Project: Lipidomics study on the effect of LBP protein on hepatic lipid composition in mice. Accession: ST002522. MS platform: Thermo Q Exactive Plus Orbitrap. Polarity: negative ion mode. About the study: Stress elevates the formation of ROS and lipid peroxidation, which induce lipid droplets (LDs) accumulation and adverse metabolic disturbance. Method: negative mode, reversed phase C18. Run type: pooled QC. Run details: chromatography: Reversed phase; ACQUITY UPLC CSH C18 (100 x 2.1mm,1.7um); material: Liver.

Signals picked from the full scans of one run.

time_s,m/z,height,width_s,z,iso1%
993,1069.8837,2.5e5,5,1,71
993,1153.8621,1.4e5,7,2,155
993,1167.3704,1.1e5,5,-,-
993,851.7084,1.0e5,8,1,55
993,863.7855,9.3e4,5,-,-
995,1403.9868,7.0e5,8,1,85
995,1430.0023,2.2e5,7,1,87
995,205.8378,1.8e5,11,-,-
995,714.9997,1.5e5,8,-,-
995,888.7973,1.4e5,8,1,58
995,877.7245,1.3e5,10,1,64
996,914.8130,1.3e5,8,1,67
996,1456.0157,1.1e5,10,1,99
996,1425.9695,1.0e5,8,1,76
996,728.0075,7.8e4,10,-,-
998,979.8442,4.3e5,10,1,34
998,248.9589,3.7e5,23,-,-
999,765.6207,4.2e5,6,1,64
999,791.6365,1.5e5,8,1,55
1000,952.8286,3.9e5,5,1,58
1000,951.7602,8.9e4,7,1,54
1000,230.0474,7.7e4,67,-,-
1002,990.8446,8.0e5,5,1,68
1002,954.8441,7.8e5,5,1,67
1002,903.7441,1.4e5,5,1,52
1002,925.7452,8.6e4,8,-,-
1004,221.0229,1.5e5,279,-,-
1007,901.7455,2.4e5,5,1,59
1007,979.8478,8.6e4,5,-,-
1008,405.2651,4.7e5,8,1,24
1008,927.7616,1.3e5,8,1,66
1008,359.2598,9.8e4,11,-,-
1008,303.2308,8.3e4,82,-,-
1010,1123.9298,1.7e5,7,1,74
1011,1097.9150,4.2e5,5,1,69
1011,766.5350,3.0e5,5,-,-
1011,850.5553,1.7e5,4,1,53
1011,826.5561,1.7e5,4,-,-
1011,830.5867,1.2e5,7,-,-
1013,916.8293,8.5e5,7,1,64
